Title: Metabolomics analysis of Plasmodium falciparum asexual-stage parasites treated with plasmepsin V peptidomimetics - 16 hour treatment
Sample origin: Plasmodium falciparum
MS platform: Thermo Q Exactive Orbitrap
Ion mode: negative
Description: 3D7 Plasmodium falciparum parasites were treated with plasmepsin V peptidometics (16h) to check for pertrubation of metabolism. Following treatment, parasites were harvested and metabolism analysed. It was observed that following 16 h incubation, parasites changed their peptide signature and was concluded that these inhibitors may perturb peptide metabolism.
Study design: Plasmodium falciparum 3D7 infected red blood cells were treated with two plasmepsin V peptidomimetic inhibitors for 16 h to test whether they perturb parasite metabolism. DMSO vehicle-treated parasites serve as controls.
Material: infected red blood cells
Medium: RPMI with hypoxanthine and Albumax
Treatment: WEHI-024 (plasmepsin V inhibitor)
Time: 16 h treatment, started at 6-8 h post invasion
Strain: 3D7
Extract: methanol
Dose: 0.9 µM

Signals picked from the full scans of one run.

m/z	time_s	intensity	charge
122.984	286	2.6e5	-
100.998	286	1.8e5	-
314.919	286	1.6e5	-
122.950	286	1.5e5	-
100.972	286	1.2e5	-
250.036	286	1.1e5	-
163.964	286	1.4e5	-
508.836	286	1.2e5	-
833.744	286	8.4e4	-
294.877	287	8.9e4	-
666.280	287	8.0e4	-
715.513	287	7.9e4	-
359.125	288	2.3e5	-
696.778	288	1.4e5	-
614.802	288	1.3e5	-
179.059	288	1.1e5	-
206.047	288	1.1e5	-
741.527	288	1.0e5	-
716.792	288	5.5e4	-
164.964	289	1.1e5	-
290.030	289	9.1e4	-
357.907	289	8.9e4	-
184.951	289	7.5e4	-
835.532	290	1.1e5	-
547.828	290	9.8e4	-
190.054	290	9.2e4	-
334.918	290	7.2e4	-
188.957	291	3.0e5	-
537.832	291	1.8e5	-
486.854	291	8.7e4	-
91.639	291	8.5e4	-
441.864	292	2.4e5	-
188.925	292	2.3e5	-
101.989	293	2.1e5	-
970.688	293	1.4e5	-
931.695	293	1.2e5	-
185.971	294	3.0e5	-
143.035	294	8.7e4	-
348.888	295	2.9e5	-
168.962	295	1.3e5	-
643.797	295	1.2e5	-
683.441	296	1.6e5	-
122.980	296	1.4e5	-
379.890	296	1.1e5	-
100.978	296	1.1e5	-
100.994	296	1.0e5	-
760.756	296	8.7e4	-
188.911	297	2.8e5	-
442.864	297	1.9e5	-
122.953	297	1.8e5	-
122.977	297	1.6e5	-
294.849	297	1.1e5	-
206.918	297	1.1e5	-
274.926	297	1.1e5	-
765.528	297	9.0e4	-
166.934	297	8.2e4	-
144.957	297	7.9e4	-
140.960	297	7.3e4	-
206.976	297	5.4e4	-
537.832	298	1.6e5	-
515.851	298	1.4e5	-
610.825	298	8.3e4	-
983.673	299	1.8e5	-
146.980	299	1.3e5	-
754.085	299	1.2e5	-
228.969	300	3.1e5	-
122.983	300	2.3e5	-
100.997	300	1.8e5	-
100.976	300	1.5e5	-
144.995	300	8.8e4	-
162.984	300	8.3e4	-
164.035	301	3.3e5	-
188.916	301	1.6e5	-
163.964	301	1.2e5	-
347.909	301	5.2e4	-
228.908	301	2.3e5	-
673.484	301	9.4e4	-
172.040	301	9.3e4	-
156.943	301	8.2e4	-
580.314	301	8.1e4	-
96.970	302	9.6e4	-
694.807	302	8.5e4	-
208.954	303	2.4e5	-
188.962	303	1.8e5	-
749.763	303	1.3e5	-
100.979	303	1.2e5	-
767.543	303	1.2e5	-
334.855	303	1.1e5	-
312.011	303	1.1e5	-
402.872	304	3.3e5	-
886.724	304	9.2e4	-
188.972	305	2.9e5	-
228.976	305	2.2e5	-
228.894	305	2.0e5	-
100.998	305	1.5e5	-
780.763	305	1.2e5	-
294.967	305	1.2e5	-
557.842	305	1.0e5	-
833.743	305	1.0e5	-
294.849	305	1.0e5	-
504.860	305	8.7e4	-
184.941	305	5.4e4	-
273.925	306	1.5e5	-
707.771	306	1.2e5	-
325.904	306	1.1e5	-
212.075	306	9.3e4	-
353.049	307	2.5e5	-
269.928	307	1.0e5	-
122.980	307	1.0e5	-
206.918	307	7.9e4	-
116.934	307	7.7e4	-
926.539	307	6.9e4	-
100.992	308	9.9e4	-
823.587	308	7.6e4	-
163.994	308	7.0e4	-
768.553	308	6.6e4	-
537.832	309	1.5e5	-
495.842	309	1.1e5	-
652.791	309	1.0e5	-
769.772	309	8.1e4	-
548.826	309	7.9e4	-
560.817	309	7.3e4	-
125.900	310	1.0e5	-
643.798	311	1.3e5	-
91.639	311	8.4e4	-
313.918	313	2.8e5	-
614.803	313	1.2e5	-
142.982	315	9.5e4	-
227.202	315	9.0e4	-
789.406	316	1.4e5	-
647.619	316	1.3e5	-
1142.616	316	1.1e5	-
864.732	317	8.8e4	-
473.859	318	2.3e5	-
303.909	318	1.7e5	-
420.876	318	1.2e5	-
116.934	318	7.7e4	-
368.884	318	1.8e5	-
485.854	318	1.4e5	-
705.798	318	1.0e5	-
747.790	318	7.9e4	-
206.987	318	7.6e4	-
202.953	318	7.2e4	-
188.967	319	1.8e5	-
228.969	319	1.3e5	-
188.972	320	1.9e5	-
122.958	320	1.5e5	-
580.814	320	8.0e4	-
774.546	320	5.6e4	-
718.532	321	8.2e4	-
227.202	321	7.1e4	-
141.982	323	1.1e5	-
100.979	323	1.0e5	-
144.045	323	7.9e4	-
354.052	323	7.6e4	-
825.227	323	7.4e4	-
188.922	324	2.8e5	-
878.210	324	7.6e4	-
294.948	324	6.4e4	-
686.279	325	1.4e5	-
835.531	325	8.9e4	-
666.281	325	8.9e4	2
700.530	325	8.3e4	-
334.855	326	9.1e4	-
786.532	326	6.8e4	-
568.833	327	2.6e5	-
1142.616	327	9.7e4	-
100.002	327	8.4e4	-
826.732	328	1.1e5	-
789.406	329	1.4e5	-
122.000	329	9.5e4	-
777.568	329	8.3e4	-
779.581	329	7.4e4	-
140.972	329	5.5e4	-
873.382	331	1.1e5	-
648.119	331	1.1e5	-
944.025	331	8.8e4	-
590.815	332	2.8e5	-
663.807	332	1.5e5	-
122.977	332	1.4e5	-
122.976	332	1.1e5	-
739.263	332	1.1e5	-
485.854	332	1.1e5	-
580.314	332	9.3e4	-
325.904	333	1.0e5	-
524.869	333	9.7e4	-
1001.334	333	7.5e4	-
780.762	334	1.6e5	-
732.095	334	1.2e5	-
557.843	334	9.4e4	-
599.834	334	7.4e4	-
789.550	335	7.0e4	-
188.906	335	1.8e5	-
294.877	335	1.0e5	-
377.983	335	9.2e4	-
125.900	335	8.4e4	-
769.773	335	8.3e4	-
725.805	335	6.5e4	-
294.967	336	8.9e4	-
250.037	336	8.2e4	-
